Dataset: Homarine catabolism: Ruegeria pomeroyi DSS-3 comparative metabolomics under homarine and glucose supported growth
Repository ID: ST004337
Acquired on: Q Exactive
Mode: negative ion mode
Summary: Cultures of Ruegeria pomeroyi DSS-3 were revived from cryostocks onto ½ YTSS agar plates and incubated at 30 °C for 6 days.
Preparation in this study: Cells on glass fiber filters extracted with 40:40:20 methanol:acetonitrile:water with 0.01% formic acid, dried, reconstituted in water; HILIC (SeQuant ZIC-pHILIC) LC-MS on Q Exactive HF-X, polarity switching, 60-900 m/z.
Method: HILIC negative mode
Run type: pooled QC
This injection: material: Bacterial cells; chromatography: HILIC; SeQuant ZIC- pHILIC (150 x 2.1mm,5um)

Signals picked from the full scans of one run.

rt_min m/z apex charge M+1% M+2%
16.34 191.093 5.1e4 - - -
16.34 227.201 4.4e4 - - -
16.34 98.966 4.1e4 - - -
16.34 143.915 3.8e4 - - -
16.34 148.961 3.6e4 - - -
16.36 122.035 2.7e5 - - -
16.36 175.062 2.3e5 - - -
16.36 159.067 2.2e5 - - -
16.36 95.024 2.1e5 - - -
16.36 107.024 1.9e5 - - -
16.36 186.078 1.9e5 - - -
16.36 90.009 1.6e5 - - -
16.36 149.046 1.4e5 - - -
16.36 202.073 1.0e5 - - -
16.36 216.089 8.0e4 - - -
16.36 119.024 7.3e4 - - -
16.36 178.061 6.8e4 - - -
16.36 204.089 6.3e4 - - -
16.36 184.062 6.2e4 - - -
16.36 120.019 6.2e4 - - -
16.36 210.078 5.5e4 - - -
16.36 203.093 4.9e4 - - -
16.36 112.039 4.9e4 - - -
16.36 76.003 4.2e4 - - -
16.36 188.057 3.6e4 - - -
16.37 98.035 5.3e4 - - -
16.37 118.926 3.8e4 - - -
16.39 114.933 6.1e4 - - -
16.40 234.932 4.0e4 - - -
16.40 61.026 4.0e4 - - -
16.42 80.964 4.0e5 - - -
16.42 129.055 4.1e4 - - -
16.45 178.933 4.7e4 - - -
16.45 61.004 4.6e4 - - -
16.47 140.965 7.6e4 - - -
16.48 179.057 5.0e4 - - -
16.48 156.056 4.4e4 - - -
16.48 151.050 4.0e4 - - -
16.48 176.082 3.8e4 - - -
16.50 262.907 6.8e4 - - -
16.52 174.067 5.3e4 - - -
16.52 119.060 5.3e4 - - -
16.52 164.082 5.3e4 - - -
16.52 158.071 3.9e4 - - -
16.52 71.013 3.5e4 - - -
16.53 68.994 4.4e4 - - -
16.55 61.036 7.7e4 - - -
16.55 61.026 3.7e4 - - -
16.60 61.017 9.4e4 - - -
16.60 201.077 5.4e4 - - -
16.61 90.008 1.2e5 - - -
16.61 178.061 5.0e4 - - -
16.61 135.067 4.8e4 - - -
16.63 122.035 2.5e5 - - -
16.64 82.029 4.1e5 - - -
16.64 93.008 1.2e5 - - -
16.64 108.055 8.7e4 - - -
16.64 193.072 7.4e4 - - -
16.64 120.019 5.7e4 - - -
16.64 154.061 5.0e4 - - -
16.64 135.030 4.8e4 - - -
16.64 188.057 4.4e4 - - -
16.64 137.046 4.1e4 - - -
16.64 176.057 4.0e4 - - -
16.68 204.913 6.4e4 - - -
16.68 238.889 4.3e4 - - -
16.69 74.993 1.6e5 - - -
16.69 176.082 3.9e4 - - -
16.69 224.906 3.9e4 - - -
16.77 199.170 5.1e4 - - -
16.77 298.914 3.7e4 - - -
16.79 214.081 9.6e4 - - -
16.79 61.003 7.3e4 - - -
16.79 294.904 4.3e4 - - -
16.79 95.060 3.6e4 - - -
16.80 198.954 3.9e4 - - -
16.82 61.026 6.3e4 - - -
16.84 148.051 3.5e5 - - -
16.84 130.040 2.8e5 - - -
16.84 118.040 2.4e5 - - -
16.84 157.051 2.4e5 - - -
16.84 90.008 1.2e5 - - -
16.84 119.024 1.0e5 - - -
16.84 146.035 9.6e4 - - -
16.84 133.040 8.8e4 - - -
16.84 178.061 7.6e4 - - -
16.84 135.055 6.9e4 - - -
16.84 205.072 6.5e4 - - -
16.84 200.094 6.4e4 - - -
16.84 228.089 6.0e4 - - -
16.84 225.089 5.2e4 - - -
16.84 183.067 5.2e4 - - -
16.84 210.078 5.2e4 - - -
16.84 119.060 5.0e4 - - -
16.84 229.084 4.3e4 - - -
16.84 115.006 3.8e4 - - -
16.85 188.939 8.2e4 - - -
16.85 165.077 7.0e4 - - -
16.85 162.078 4.7e4 - - -
16.85 164.082 4.5e4 - - -
16.85 142.040 4.1e4 - - -
16.85 156.056 3.7e4 - - -
16.85 152.917 3.5e4 - - -
16.90 61.001 2.1e5 - - -
16.90 61.016 1.4e5 - - -
16.90 76.987 6.1e4 - - -
16.90 185.082 5.0e4 - - -
16.92 214.080 1.1e5 - - -
16.93 161.046 8.7e4 - - -
16.95 66.008 2.2e5 - - -
16.95 69.008 8.3e4 - - -
16.95 104.024 6.1e4 - - -
16.95 174.066 5.6e4 - - -
16.95 137.046 5.5e4 - - -
16.95 191.093 5.4e4 - - -
16.95 177.041 5.2e4 - - -
16.95 98.035 4.7e4 - - -
16.95 151.050 4.6e4 - - -
16.95 126.030 4.2e4 - - -
16.95 174.078 3.9e4 - - -
16.97 116.958 4.4e4 - - -
16.98 98.948 1.2e5 - - -
16.98 191.057 5.9e4 - - -
16.98 216.135 5.3e4 - - -
16.98 155.058 4.8e4 - - -
17.00 122.035 3.2e5 - - -
17.00 173.046 8.7e4 - - -
17.00 135.030 6.7e4 - - -
17.00 203.093 5.5e4 - - -
17.00 161.082 5.3e4 - - -
17.00 188.057 4.9e4 - - -
17.00 169.051 4.5e4 - - -
17.00 176.082 4.3e4 - - -
17.00 652.210 4.1e4 - - -
17.00 158.071 3.6e4 - - -
17.00 328.879 3.6e4 - - -
17.03 75.008 3.3e5 - - -
17.03 112.984 3.2e5 - - -
17.03 100.984 1.9e5 - - -
17.03 115.002 4.5e4 - - -
17.06 101.023 1.0e5 - - -
17.06 246.930 5.7e4 - - -
17.06 171.138 5.6e4 - - -
17.06 98.966 5.0e4 - - -
17.06 82.960 4.2e4 - - -
17.09 148.961 5.6e4 - - -
17.11 74.993 1.6e5 - - -
17.11 146.054 4.5e4 - - -
17.13 61.004 4.6e4 - - -
17.13 123.901 3.6e4 - - -
17.16 96.976 2.1e5 - - -
17.16 213.073 1.1e5 - - -
17.16 61.026 4.8e4 - - -
17.16 129.055 3.6e4 - - -
17.22 144.974 7.4e4 - - -
17.27 84.989 5.1e4 - - -
17.30 166.957 7.9e4 - - -
17.30 225.089 4.3e4 - - -
17.34 156.996 4.0e4 - - -
17.35 94.003 7.9e4 - - -
17.35 135.030 4.6e4 - - -
17.35 238.889 4.5e4 - - -
17.35 165.018 4.3e4 - - -
17.35 196.062 4.2e4 - - -
17.37 107.043 1.7e5 - - -
17.37 95.024 1.7e5 - - -
17.37 158.046 4.6e4 - - -
17.38 222.914 1.0e5 - - -
17.40 336.898 4.8e4 - - -
17.40 100.003 4.7e4 - - -
17.40 146.054 4.1e4 - - -
17.40 156.056 4.0e4 - - -
17.42 89.013 6.1e4 - - -
17.42 184.062 5.4e4 - - -
17.42 161.082 4.8e4 - - -
17.43 110.024 4.5e4 - - -
17.43 126.030 4.4e4 - - -
17.45 61.001 2.8e5 - - -
17.45 157.011 5.0e4 - - -
17.45 193.072 4.9e4 - - -
17.45 123.901 4.7e4 - - -
17.45 283.637 4.3e4 - - -
17.46 180.957 9.5e4 - - -
17.46 228.089 4.9e4 - - -
17.46 162.078 4.2e4 - - -
17.46 200.094 4.0e4 - - -
17.46 221.154 3.8e4 - - -
17.46 328.879 3.6e4 - - -
17.48 244.906 3.5e4 - - -
17.50 72.008 6.0e4 - - -
17.50 135.067 5.2e4 - - -
17.50 205.073 4.8e4 - - -
17.50 116.958 3.9e4 - - -
17.50 178.061 3.7e4 - - -
17.51 122.035 2.2e5 - - -
17.51 155.946 5.5e4 - - -
17.51 204.089 4.1e4 - - -
17.51 61.006 3.9e4 - - -
17.53 214.081 1.2e5 - - -
17.53 151.062 4.8e4 - - -
